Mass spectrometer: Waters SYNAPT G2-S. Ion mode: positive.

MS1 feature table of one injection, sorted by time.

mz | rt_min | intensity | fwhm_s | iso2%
190.123 | 2.63 | 5.4e3 | 15 | -
410.181 | 2.63 | 2.3e3 | 4 | -
186.092 | 2.63 | 2.0e3 | 3 | -
130.050 | 2.63 | 1.2e3 | 4 | -
247.133 | 2.63 | 7.7e2 | 13 | -
238.108 | 2.63 | 4.7e2 | 6 | -
229.122 | 2.63 | 4.3e2 | 10 | -
167.071 | 2.63 | 3.9e2 | 17 | -
188.071 | 2.64 | 5.1e3 | 4 | -
160.076 | 2.64 | 3.6e3 | 4 | -
371.130 | 2.64 | 2.9e3 | 3 | -
532.645 | 2.64 | 2.6e3 | 3 | -
118.066 | 2.64 | 2.5e3 | 4 | -
173.118 | 2.64 | 2.2e3 | 3 | -
146.060 | 2.64 | 1.9e3 | 4 | -
130.066 | 2.64 | 1.8e3 | 5 | -
235.133 | 2.64 | 1.6e3 | 5 | -
253.143 | 2.64 | 7.7e2 | 35 | -
251.127 | 2.64 | 6.6e2 | 11 | -
292.157 | 2.64 | 4.7e2 | 4 | -
242.139 | 2.66 | 7.1e3 | 6 | -
244.155 | 2.66 | 3.9e3 | 4 | -
266.137 | 2.66 | 3.3e3 | 6 | -
264.121 | 2.66 | 3.2e3 | 6 | -
123.117 | 2.66 | 3.0e3 | 4 | -
167.107 | 2.66 | 2.6e3 | 6 | -
169.123 | 2.66 | 2.1e3 | 4 | -
221.128 | 2.66 | 1.9e3 | 9 | -
196.134 | 2.66 | 1.6e3 | 4 | -
297.168 | 2.66 | 7.6e2 | 6 | -
176.108 | 2.66 | 4.9e2 | 9 | -
175.095 | 2.66 | 4.0e2 | 11 | -
130.087 | 2.66 | 4.0e2 | 7 | -
265.142 | 2.66 | 3.3e2 | 14 | -
175.148 | 2.68 | 1.8e3 | 6 | -
151.112 | 2.68 | 1.5e3 | 6 | -
287.056 | 2.68 | 9.1e2 | 6 | -
231.137 | 2.68 | 3.8e2 | 14 | -
445.076 | 2.69 | 6.5e3 | 5 | -
173.132 | 2.69 | 2.6e3 | 5 | -
447.091 | 2.69 | 2.4e3 | 6 | -
153.091 | 2.69 | 2.0e3 | 5 | -
469.074 | 2.69 | 1.8e3 | 4 | -
191.143 | 2.69 | 1.2e3 | 6 | -
273.167 | 2.69 | 1.1e3 | 8 | -
295.152 | 2.69 | 1.0e3 | 4 | -
204.102 | 2.69 | 8.2e2 | 7 | -
211.133 | 2.69 | 3.2e2 | 17 | -
287.146 | 2.72 | 2.9e3 | 7 | -
259.097 | 2.72 | 1.2e3 | 4 | -
229.141 | 2.72 | 5.8e2 | 16 | -
413.179 | 2.72 | 5.5e2 | 7 | -
301.071 | 2.72 | 4.2e2 | 8 | -
233.154 | 2.72 | 3.9e2 | 24 | -
144.102 | 2.72 | 3.8e2 | 20 | -
162.091 | 2.74 | 7.0e3 | 5 | -
269.136 | 2.74 | 3.4e3 | 3 | -
249.123 | 2.74 | 2.8e3 | 5 | -
161.108 | 2.74 | 2.1e3 | 7 | -
225.123 | 2.74 | 1.4e3 | 3 | -
223.131 | 2.74 | 1.1e3 | 6 | -
180.101 | 2.74 | 4.9e2 | 13 | -
282.132 | 2.74 | 4.6e2 | 9 | -
117.071 | 2.74 | 3.4e2 | 14 | -
148.079 | 2.76 | 1.7e3 | 4 | -
186.092 | 2.76 | 1.6e3 | 6 | -
245.081 | 2.76 | 1.4e3 | 4 | -
198.113 | 2.76 | 1.2e3 | 3 | -
303.085 | 2.76 | 9.6e2 | 3 | -
292.121 | 2.76 | 6.0e2 | 7 | -
372.236 | 2.76 | 3.4e2 | 8 | -
291.121 | 2.76 | 3.1e2 | 13 | -
346.222 | 2.77 | 6.6e3 | 5 | -
246.044 | 2.77 | 4.6e3 | 4 | -
385.146 | 2.77 | 2.3e3 | 5 | -
190.087 | 2.77 | 1.9e3 | 4 | -
344.011 | 2.77 | 1.6e3 | 4 | -
118.066 | 2.77 | 1.4e3 | 4 | -
333.148 | 2.77 | 3.6e2 | 7 | -
337.163 | 2.77 | 3.1e2 | 18 | -
501.172 | 2.79 | 5.3e3 | 4 | -
285.148 | 2.79 | 3.7e3 | 6 | -
107.050 | 2.79 | 3.1e3 | 4 | -
147.080 | 2.79 | 1.6e3 | 5 | -
463.086 | 2.79 | 1.6e3 | 4 | -
287.091 | 2.79 | 1.6e3 | 7 | -
159.080 | 2.79 | 1.4e3 | 4 | -
207.100 | 2.79 | 8.7e2 | 6 | -
173.096 | 2.79 | 8.1e2 | 11 | -
369.151 | 2.79 | 6.4e2 | 6 | -
331.173 | 2.79 | 6.0e2 | 5 | -
277.144 | 2.79 | 5.2e2 | 19 | -
485.101 | 2.79 | 4.7e2 | 5 | -
189.092 | 2.79 | 3.3e2 | 11 | -
175.149 | 2.81 | 4.6e3 | 5 | -
174.058 | 2.81 | 1.4e3 | 5 | -
295.152 | 2.81 | 6.2e2 | 5 | -
409.182 | 2.81 | 5.2e2 | 7 | -
425.158 | 2.81 | 4.0e2 | 6 | -
145.991 | 2.83 | 6.7e3 | 6 | -
